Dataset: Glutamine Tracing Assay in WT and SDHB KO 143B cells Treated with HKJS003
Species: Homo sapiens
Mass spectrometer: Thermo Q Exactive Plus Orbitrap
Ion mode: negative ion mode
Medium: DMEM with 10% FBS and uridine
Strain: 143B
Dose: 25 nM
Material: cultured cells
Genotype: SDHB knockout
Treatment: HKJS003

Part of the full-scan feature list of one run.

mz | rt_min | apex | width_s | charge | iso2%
76.003 | 0.13 | 1.1e5 | 12 | - | -
106.985 | 0.13 | 5.3e4 | 54 | - | -
105.045 | 0.21 | 2.5e5 | 22 | - | -
136.050 | 0.21 | 2.2e5 | 4 | - | -
184.062 | 0.21 | 6.1e4 | 7 | - | -
121.028 | 0.30 | 2.7e5 | 16 | 1 | -
136.051 | 0.38 | 2.7e5 | 6 | - | -
172.062 | 0.38 | 1.0e5 | 7 | - | -
135.030 | 0.38 | 7.2e4 | 7 | - | -
158.046 | 0.38 | 5.9e4 | 6 | - | -
156.056 | 0.38 | 5.3e4 | 4 | - | -
140.045 | 0.38 | 4.8e4 | 6 | - | -
126.019 | 0.38 | 4.8e4 | 4 | - | -
86.995 | 0.52 | 6.3e4 | 53 | - | -
158.046 | 0.55 | 5.5e4 | 16 | - | -
200.093 | 0.55 | 4.5e4 | 7 | - | -
115.039 | 0.62 | 3.0e5 | 15 | 1 | -
115.039 | 0.74 | 3.1e5 | 9 | - | -
130.086 | 0.74 | 2.9e5 | 15 | - | -
136.051 | 0.74 | 1.8e5 | 9 | - | -
214.073 | 0.74 | 6.0e4 | 23 | - | -
121.028 | 0.82 | 2.9e5 | 12 | - | -
98.023 | 0.82 | 2.8e5 | 32 | - | -
122.035 | 0.82 | 2.6e5 | 13 | - | -
108.019 | 0.82 | 1.3e5 | 19 | - | -
76.003 | 0.82 | 1.1e5 | 4 | - | -
133.059 | 0.82 | 8.2e4 | 13 | - | -
138.030 | 0.82 | 7.9e4 | 12 | - | -
94.003 | 0.82 | 7.4e4 | 13 | - | -
135.030 | 0.82 | 6.9e4 | 13 | - | -
104.024 | 0.82 | 6.0e4 | 6 | - | -
146.054 | 0.82 | 5.8e4 | 13 | - | -
156.056 | 0.82 | 5.3e4 | 26 | - | -
178.062 | 0.82 | 4.8e4 | 6 | - | -
151.062 | 0.82 | 4.8e4 | 23 | - | -
132.019 | 0.82 | 4.6e4 | 22 | - | -
115.014 | 0.82 | 4.5e4 | 12 | - | -
115.039 | 0.89 | 2.7e5 | 4 | - | -
227.108 | 0.94 | 5.3e4 | 11 | - | -
245.895 | 0.96 | 8.4e4 | 85 | - | -
115.039 | 1.03 | 2.9e5 | 7 | - | -
101.060 | 1.03 | 2.6e5 | 29 | - | -
84.008 | 1.06 | 2.6e5 | 31 | - | -
136.051 | 1.06 | 1.6e5 | 7 | - | -
209.949 | 1.13 | 1.3e5 | 85 | - | -
130.086 | 1.21 | 3.2e5 | 40 | - | -
118.040 | 1.21 | 2.8e5 | 13 | - | -
130.040 | 1.21 | 2.7e5 | 22 | - | -
136.051 | 1.21 | 2.3e5 | 4 | - | -
243.899 | 1.21 | 2.0e5 | 90 | - | -
146.054 | 1.21 | 6.7e4 | 6 | - | -
174.067 | 1.21 | 5.6e4 | 12 | - | -
107.037 | 1.21 | 5.3e4 | 12 | - | -
159.030 | 1.21 | 4.8e4 | 12 | - | -
84.027 | 1.21 | 4.7e4 | 12 | - | -
76.003 | 1.23 | 1.4e5 | 9 | - | -
150.030 | 1.23 | 7.8e4 | 12 | - | -
133.059 | 1.23 | 6.7e4 | 12 | - | -
115.014 | 1.23 | 5.7e4 | 9 | - | -
104.024 | 1.23 | 5.2e4 | 6 | - | -
191.093 | 1.23 | 4.9e4 | 41 | - | -
228.089 | 1.23 | 4.6e4 | 4 | - | -
101.060 | 1.28 | 2.6e5 | 29 | - | -
255.247 | 1.28 | 5.3e4 | 59 | - | -
136.051 | 1.30 | 3.2e5 | 4 | - | -
150.066 | 1.30 | 2.5e5 | 23 | - | -
93.008 | 1.30 | 1.6e5 | 13 | - | -
172.062 | 1.30 | 1.4e5 | 25 | - | -
146.035 | 1.30 | 1.3e5 | 13 | - | -
244.897 | 1.30 | 1.2e5 | 66 | - | -
116.024 | 1.30 | 9.9e4 | 13 | - | -
216.089 | 1.30 | 9.5e4 | 13 | - | -
225.089 | 1.30 | 8.6e4 | 5 | - | -
200.094 | 1.30 | 8.0e4 | 20 | - | -
108.038 | 1.30 | 7.5e4 | 20 | - | -
164.082 | 1.30 | 7.2e4 | 13 | - | -
132.019 | 1.30 | 6.9e4 | 10 | - | -
212.094 | 1.30 | 6.4e4 | 10 | - | -
162.078 | 1.30 | 6.3e4 | 12 | - | -
228.089 | 1.30 | 6.3e4 | 3 | - | -
99.925 | 1.30 | 5.7e4 | 9 | - | -
160.062 | 1.30 | 5.5e4 | 10 | - | -
143.915 | 1.30 | 5.4e4 | 19 | - | -
237.089 | 1.30 | 5.1e4 | 6 | - | -
226.073 | 1.30 | 5.1e4 | 6 | - | -
188.057 | 1.30 | 4.9e4 | 12 | - | -
135.019 | 1.30 | 4.8e4 | 10 | - | -
153.030 | 1.30 | 4.5e4 | 54 | - | -
227.108 | 1.35 | 4.5e4 | 60 | - | -
84.008 | 1.38 | 2.9e5 | 26 | - | -
115.039 | 1.42 | 3.1e5 | 25 | - | -
172.062 | 1.42 | 1.0e5 | 15 | - | -
187.062 | 1.42 | 1.0e5 | 13 | - | -
120.056 | 1.45 | 3.5e5 | 12 | - | -
130.040 | 1.45 | 3.4e5 | 15 | - | -
157.051 | 1.45 | 2.9e5 | 13 | - | -
121.028 | 1.45 | 2.7e5 | 10 | - | -
136.051 | 1.45 | 2.4e5 | 9 | - | -
122.035 | 1.45 | 2.4e5 | 13 | - | -
175.062 | 1.45 | 1.8e5 | 13 | - | -
93.008 | 1.45 | 1.5e5 | 13 | - | -
144.056 | 1.45 | 1.3e5 | 13 | - | -
146.035 | 1.45 | 1.1e5 | 13 | - | -
213.089 | 1.45 | 9.6e4 | 13 | - | -
184.062 | 1.45 | 9.3e4 | 9 | - | -
164.046 | 1.45 | 8.7e4 | 13 | - | -
135.030 | 1.45 | 8.7e4 | 13 | - | -
133.040 | 1.45 | 8.7e4 | 13 | - | -
134.071 | 1.45 | 8.6e4 | 13 | - | -
116.024 | 1.45 | 8.4e4 | 13 | - | -
161.082 | 1.45 | 8.1e4 | 13 | - | -
160.051 | 1.45 | 7.9e4 | 13 | - | -
158.046 | 1.45 | 7.4e4 | 13 | - | -
138.030 | 1.45 | 6.9e4 | 13 | - | -
183.067 | 1.45 | 6.9e4 | 13 | - | -
140.046 | 1.45 | 6.2e4 | 13 | - | -
214.073 | 1.45 | 6.0e4 | 7 | - | -
190.073 | 1.45 | 5.9e4 | 15 | - | -
132.019 | 1.45 | 5.8e4 | 10 | - | -
200.094 | 1.45 | 5.8e4 | 13 | - | -
212.094 | 1.45 | 5.6e4 | 13 | - | -
201.078 | 1.45 | 5.6e4 | 15 | - | -
135.067 | 1.45 | 5.5e4 | 15 | - | -
151.062 | 1.45 | 5.4e4 | 13 | - | -
158.072 | 1.45 | 5.4e4 | 12 | - | -
203.093 | 1.45 | 4.9e4 | 13 | - | -
204.089 | 1.45 | 4.9e4 | 13 | - | -
156.056 | 1.45 | 4.9e4 | 12 | - | -
196.062 | 1.45 | 4.8e4 | 9 | - | -
176.046 | 1.45 | 4.8e4 | 12 | - | -
162.078 | 1.45 | 4.8e4 | 10 | - | -
188.057 | 1.45 | 4.6e4 | 7 | - | -
76.003 | 1.52 | 1.5e5 | 9 | - | -
115.075 | 1.67 | 3.3e5 | 7 | - | -
137.966 | 1.67 | 5.3e4 | 61 | - | -
136.051 | 1.74 | 2.6e5 | 4 | - | -
172.062 | 1.74 | 1.3e5 | 16 | - | -
173.046 | 1.74 | 1.2e5 | 13 | - | -
213.089 | 1.74 | 1.0e5 | 16 | - | -
210.078 | 1.74 | 8.9e4 | 15 | - | -
116.024 | 1.74 | 7.7e4 | 18 | - | -
161.082 | 1.74 | 7.5e4 | 18 | - | -
184.062 | 1.74 | 7.3e4 | 15 | - | -
216.089 | 1.74 | 7.1e4 | 13 | - | -
120.019 | 1.74 | 6.8e4 | 12 | - | -
214.073 | 1.74 | 6.8e4 | 10 | - | -
158.046 | 1.74 | 6.2e4 | 16 | - | -
146.054 | 1.74 | 5.5e4 | 6 | - | -
188.093 | 1.74 | 5.2e4 | 4 | - | -
196.062 | 1.74 | 5.1e4 | 12 | - | -
164.082 | 1.74 | 5.1e4 | 18 | - | -
156.056 | 1.74 | 5.0e4 | 13 | - | -
243.100 | 1.74 | 4.7e4 | 3 | - | -
174.078 | 1.74 | 4.7e4 | 15 | - | -
89.013 | 1.74 | 4.7e4 | 12 | - | -
199.073 | 1.74 | 4.6e4 | 7 | - | -
191.093 | 1.74 | 4.6e4 | 15 | - | -
162.078 | 1.74 | 4.5e4 | 13 | - | -
147.030 | 1.74 | 4.5e4 | 6 | - | -
203.093 | 1.74 | 4.5e4 | 15 | - | -
212.094 | 1.77 | 5.1e4 | 16 | - | -
187.062 | 1.79 | 8.9e4 | 18 | - | -
150.030 | 1.79 | 6.8e4 | 16 | - | -
140.046 | 1.79 | 5.1e4 | 15 | - | -
107.037 | 1.79 | 4.9e4 | 15 | - | -
94.003 | 1.82 | 7.9e4 | 10 | - | -
135.067 | 1.82 | 6.4e4 | 13 | - | -
132.019 | 1.82 | 4.5e4 | 12 | - | -
110.975 | 1.84 | 5.1e4 | 29 | - | -
793.504 | 1.86 | 2.0e5 | 9 | 1 | -
865.504 | 1.86 | 1.4e5 | 9 | 1 | -
817.503 | 1.86 | 6.8e4 | 6 | - | -
133.059 | 1.86 | 6.4e4 | 10 | - | -
745.504 | 1.89 | 2.6e5 | 9 | - | -
719.488 | 1.89 | 1.6e5 | 9 | - | -
771.519 | 1.89 | 1.4e5 | 9 | - | -
273.128 | 1.89 | 1.2e5 | 9 | 2 | -
707.525 | 1.89 | 1.1e5 | 9 | 1 | -
791.489 | 1.89 | 7.8e4 | 9 | - | -
797.535 | 1.89 | 6.7e4 | 6 | - | -
769.503 | 1.89 | 5.9e4 | 7 | - | -
339.183 | 1.89 | 5.5e4 | 6 | - | -
465.305 | 1.89 | 2.9e5 | 7 | 1 | -
834.530 | 1.91 | 1.3e5 | 9 | - | -
489.278 | 1.91 | 1.3e5 | 8 | 1 | -
859.534 | 1.91 | 1.1e5 | 7 | 1 | -
381.232 | 1.91 | 9.7e4 | 7 | 1 | -
909.551 | 1.91 | 6.8e4 | 6 | - | -
325.177 | 1.91 | 6.5e4 | 7 | - | -
810.532 | 1.91 | 6.4e4 | 6 | - | -
417.211 | 1.92 | 1.6e5 | 9 | 1 | -
337.206 | 1.92 | 1.3e5 | 9 | 1 | -
486.342 | 1.92 | 6.8e4 | 9 | - | -
394.271 | 1.92 | 5.4e4 | 4 | - | -
351.221 | 1.92 | 4.6e4 | 12 | - | -
861.552 | 1.94 | 3.6e5 | 9 | 1 | -
760.515 | 1.94 | 3.4e5 | 9 | 1 | 33
788.549 | 1.94 | 3.1e5 | 9 | 1 | -
353.201 | 1.94 | 2.8e5 | 7 | 1 | 11
786.531 | 1.94 | 2.7e5 | 9 | 1 | -
835.536 | 1.94 | 2.0e5 | 9 | 1 | -
365.343 | 1.94 | 1.7e5 | 6 | - | -
863.565 | 1.94 | 1.6e5 | 9 | 1 | -
857.520 | 1.94 | 1.2e5 | 7 | 1 | -
767.543 | 1.94 | 1.2e5 | 12 | - | -
279.164 | 1.94 | 1.0e5 | 6 | - | -
758.500 | 1.94 | 1.0e5 | 6 | - | -
721.504 | 1.94 | 9.9e4 | 10 | - | -
392.761 | 1.94 | 9.6e4 | 8 | 2 | -
772.526 | 1.94 | 9.1e4 | 10 | - | -
325.168 | 1.94 | 6.9e4 | 12 | - | -
732.483 | 1.94 | 6.1e4 | 7 | - | -
425.259 | 1.94 | 6.0e4 | 6 | - | -
911.566 | 1.94 | 6.0e4 | 6 | - | -
339.327 | 1.94 | 5.6e4 | 9 | 1 | -
485.279 | 1.94 | 5.4e4 | 10 | - | -
388.253 | 1.94 | 2.1e5 | 8 | 1 | -
397.227 | 1.94 | 1.7e5 | 7 | 1 | -
311.296 | 1.94 | 1.4e5 | 10 | 1 | -
379.753 | 1.94 | 8.7e4 | 7 | - | -
441.253 | 1.94 | 8.4e4 | 9 | - | -
307.195 | 1.94 | 6.8e4 | 9 | - | -
367.358 | 1.94 | 6.4e4 | 9 | - | -
418.280 | 1.94 | 6.2e4 | 9 | 1 | -
311.154 | 1.94 | 4.9e4 | 6 | - | -
395.247 | 1.94 | 4.7e4 | 9 | - | -
321.211 | 1.94 | 4.6e4 | 10 | - | -
764.525 | 1.96 | 3.3e5 | 7 | 1 | -
746.513 | 1.96 | 2.9e5 | 10 | - | -
750.545 | 1.96 | 1.5e5 | 20 | 1 | -
299.149 | 1.96 | 1.5e5 | 10 | 1 | -
738.510 | 1.96 | 1.2e5 | 10 | - | -
393.769 | 1.96 | 1.2e5 | 6 | - | -
833.520 | 1.96 | 1.1e5 | 9 | - | -
337.311 | 1.96 | 9.3e4 | 9 | - | -
720.496 | 1.96 | 8.9e4 | 16 | - | -
390.269 | 1.96 | 8.8e4 | 7 | 1 | -
314.168 | 1.96 | 8.6e4 | 11 | - | -
297.280 | 1.96 | 8.2e4 | 9 | - | -
362.238 | 1.96 | 6.5e4 | 7 | - | -
321.174 | 1.96 | 6.4e4 | 6 | - | -
333.280 | 1.96 | 5.2e4 | 6 | - | -
309.280 | 1.97 | 3.3e5 | 7 | 1 | -
688.493 | 1.97 | 7.2e4 | 14 | - | -
327.233 | 1.97 | 6.2e4 | 13 | - | -
310.178 | 1.97 | 5.9e4 | 9 | - | -
299.159 | 1.97 | 5.5e4 | 12 | - | -
335.296 | 1.97 | 5.3e4 | 7 | - | -
366.346 | 1.97 | 4.7e4 | 9 | - | -
742.541 | 1.99 | 2.3e5 | 17 | 1 | -
295.265 | 1.99 | 1.8e5 | 9 | 1 | -
283.111 | 1.99 | 1.7e5 | 6 | - | -
328.232 | 1.99 | 1.6e5 | 7 | 1 | -
255.222 | 1.99 | 1.3e5 | 9 | - | -
894.587 | 1.99 | 1.3e5 | 13 | 1 | -
714.510 | 1.99 | 1.2e5 | 13 | 1 | -
350.216 | 1.99 | 9.5e4 | 9 | - | -
740.525 | 1.99 | 8.6e4 | 10 | - | -
354.248 | 1.99 | 8.3e4 | 9 | - | -
250.145 | 1.99 | 8.2e4 | 10 | - | -
275.169 | 1.99 | 8.1e4 | 7 | - | -
293.249 | 1.99 | 5.9e4 | 9 | - | -
262.096 | 1.99 | 5.6e4 | 7 | - | -
327.254 | 1.99 | 5.5e4 | 7 | - | -
356.263 | 1.99 | 5.5e4 | 10 | - | -
283.229 | 1.99 | 5.0e4 | 10 | - | -
293.143 | 1.99 | 5.0e4 | 7 | - | -
283.138 | 1.99 | 4.8e4 | 10 | - | -
325.239 | 1.99 | 4.8e4 | 9 | - | -
257.240 | 1.99 | 3.2e5 | 10 | 1 | -
307.265 | 1.99 | 2.5e5 | 9 | 1 | -
303.233 | 1.99 | 1.2e5 | 12 | - | -
315.137 | 1.99 | 1.1e5 | 7 | 1 | -
277.217 | 1.99 | 8.6e4 | 10 | - | -
295.137 | 1.99 | 5.5e4 | 13 | - | -
509.289 | 2.01 | 2.3e5 | 8 | 1 | -
255.088 | 2.01 | 2.0e5 | 6 | 2 | -
828.577 | 2.01 | 2.0e5 | 22 | - | -
866.556 | 2.01 | 1.9e5 | 12 | 1 | -
892.573 | 2.01 | 1.8e5 | 12 | 1 | -
854.592 | 2.01 | 1.5e5 | 14 | 1 | -
305.249 | 2.01 | 1.3e5 | 10 | 1 | -
716.525 | 2.01 | 1.2e5 | 24 | - | -
249.154 | 2.01 | 1.2e5 | 9 | - | -
473.306 | 2.01 | 9.7e4 | 19 | - | -
840.541 | 2.01 | 9.2e4 | 10 | - | -
344.325 | 2.01 | 8.3e4 | 10 | - | -
265.218 | 2.01 | 7.4e4 | 10 | - | -
388.156 | 2.01 | 7.4e4 | 10 | - | -
211.134 | 2.01 | 6.9e4 | 6 | - | -
826.560 | 2.01 | 6.9e4 | 13 | - | -
94.067 | 2.01 | 5.2e4 | 6 | - | -
272.232 | 2.01 | 4.9e4 | 10 | - | -
297.244 | 2.01 | 2.0e5 | 13 | - | -
536.506 | 2.01 | 1.5e5 | 10 | 1 | 18
249.078 | 2.01 | 1.4e5 | 11 | - | -
223.028 | 2.01 | 1.3e5 | 13 | - | -
269.132 | 2.01 | 1.2e5 | 7 | - | -
299.259 | 2.01 | 9.3e4 | 11 | - | -
483.274 | 2.01 | 9.0e4 | 8 | - | -
534.490 | 2.01 | 8.5e4 | 10 | 1 | -
657.487 | 2.01 | 7.7e4 | 23 | - | -
255.245 | 2.01 | 7.4e4 | 19 | - | -
487.286 | 2.01 | 7.1e4 | 23 | - | -
511.305 | 2.01 | 5.7e4 | 9 | - | -
555.274 | 2.01 | 4.7e4 | 9 | - | -
325.158 | 2.01 | 4.7e4 | 9 | - | -
868.572 | 2.03 | 3.4e5 | 14 | 1 | -
341.306 | 2.03 | 2.0e5 | 9 | 1 | -
252.074 | 2.03 | 2.0e5 | 7 | - | -
802.562 | 2.03 | 1.5e5 | 16 | - | -
225.089 | 2.03 | 1.2e5 | 4 | - | -
852.577 | 2.03 | 1.0e5 | 17 | 1 | -
313.079 | 2.03 | 9.4e4 | 10 | - | -
297.047 | 2.03 | 8.8e4 | 11 | - | -
237.089 | 2.03 | 7.2e4 | 13 | - | -
251.096 | 2.03 | 7.2e4 | 16 | - | -
725.513 | 2.03 | 7.0e4 | 10 | - | -
135.055 | 2.03 | 6.7e4 | 9 | - | -
255.101 | 2.03 | 6.4e4 | 7 | - | -
726.514 | 2.03 | 6.0e4 | 10 | - | -
100.003 | 2.03 | 5.8e4 | 6 | - | -
497.168 | 2.03 | 5.6e4 | 12 | 1 | -
343.322 | 2.04 | 3.1e5 | 10 | - | -
645.451 | 2.04 | 3.0e5 | 16 | - | -
277.145 | 2.04 | 2.4e5 | 9 | 1 | -
251.202 | 2.04 | 2.1e5 | 9 | 1 | -
239.238 | 2.04 | 1.8e5 | 9 | 1 | -
697.483 | 2.04 | 1.4e5 | 16 | 1 | -
419.258 | 2.04 | 8.2e4 | 24 | - | -
647.459 | 2.04 | 6.7e4 | 19 | - | -
295.228 | 2.04 | 6.2e4 | 10 | - | -
695.466 | 2.04 | 4.6e4 | 16 | - | -
804.578 | 2.06 | 3.4e5 | 26 | 1 | -
842.557 | 2.06 | 2.8e5 | 16 | 1 | -
269.213 | 2.06 | 2.1e5 | 14 | 1 | -
776.547 | 2.06 | 2.0e5 | 17 | 1 | -
870.587 | 2.06 | 1.9e5 | 19 | 1 | -
790.524 | 2.06 | 1.9e5 | 13 | 1 | -
239.060 | 2.06 | 1.6e5 | 15 | - | -
271.228 | 2.06 | 1.6e5 | 14 | - | -
221.154 | 2.06 | 1.4e5 | 37 | - | -
832.608 | 2.06 | 1.3e5 | 35 | - | -
816.541 | 2.06 | 1.2e5 | 13 | 1 | -
829.580 | 2.06 | 1.0e5 | 17 | - | -
255.247 | 2.06 | 8.5e4 | 14 | - | -
211.170 | 2.06 | 8.4e4 | 10 | - | -
752.547 | 2.06 | 7.3e4 | 16 | - | -
283.147 | 2.06 | 5.7e4 | 7 | - | -
249.580 | 2.06 | 5.6e4 | 6 | - | -
730.540 | 2.06 | 5.5e4 | 13 | - | -
90.952 | 2.06 | 5.3e4 | 13 | - | -
804.541 | 2.06 | 4.7e4 | 9 | - | -
241.072 | 2.08 | 3.5e5 | 9 | 2 | -
671.467 | 2.08 | 3.1e5 | 17 | 1 | -
489.302 | 2.08 | 2.6e5 | 29 | - | -
699.498 | 2.08 | 2.3e5 | 20 | 1 | -
830.593 | 2.08 | 2.1e5 | 23 | 1 | -
134.894 | 2.08 | 2.0e5 | 30 | - | -
233.155 | 2.08 | 1.7e5 | 10 | - | -
832.572 | 2.08 | 1.2e5 | 14 | 1 | -
631.472 | 2.08 | 8.0e4 | 16 | - | -
872.600 | 2.08 | 7.5e4 | 16 | - | -
834.586 | 2.08 | 7.2e4 | 17 | - | -
803.565 | 2.08 | 6.9e4 | 13 | - | -
91.176 | 2.08 | 6.8e4 | 27 | - | -
88.062 | 2.08 | 6.4e4 | 12 | - | -
768.528 | 2.08 | 5.5e4 | 10 | - | -
646.455 | 2.09 | 1.2e5 | 17 | - | -
643.436 | 2.09 | 6.1e4 | 16 | - | -
617.419 | 2.09 | 5.6e4 | 13 | - | -
417.338 | 2.09 | 5.2e4 | 14 | - | -
689.475 | 2.09 | 4.9e4 | 7 | 1 | -
353.049 | 2.10 | 2.8e5 | 9 | 1 | -
197.154 | 2.10 | 1.6e5 | 10 | - | -
244.138 | 2.10 | 1.4e5 | 8 | - | -
806.556 | 2.10 | 1.3e5 | 22 | 1 | -
207.139 | 2.10 | 6.3e4 | 12 | - | -
136.891 | 2.10 | 5.8e4 | 7 | - | -
263.142 | 2.10 | 5.1e4 | 7 | - | -
445.273 | 2.11 | 5.0e4 | 22 | - | -
343.260 | 2.11 | 4.8e4 | 9 | - | -
247.072 | 2.11 | 4.8e4 | 13 | - | -
528.274 | 2.13 | 9.5e4 | 9 | - | -
490.306 | 2.13 | 9.3e4 | 26 | - | -
780.572 | 2.13 | 8.3e4 | 26 | - | -
219.175 | 2.13 | 8.1e4 | 19 | - | -
744.556 | 2.13 | 8.0e4 | 35 | - | -
767.529 | 2.13 | 7.8e4 | 10 | - | -
874.619 | 2.13 | 7.1e4 | 25 | - | -
856.608 | 2.13 | 6.3e4 | 13 | - | -
223.134 | 2.13 | 5.2e4 | 12 | - | -
736.534 | 2.13 | 4.9e4 | 10 | - | -
315.254 | 2.13 | 4.6e4 | 7 | - | -
234.064 | 2.13 | 8.0e4 | 9 | - | -
685.518 | 2.13 | 6.0e4 | 33 | 1 | -
642.488 | 2.13 | 4.6e4 | 23 | 1 | -
524.300 | 2.15 | 2.3e5 | 9 | 1 | -
761.547 | 2.15 | 1.4e5 | 14 | - | -
172.142 | 2.15 | 1.1e5 | 13 | - | -
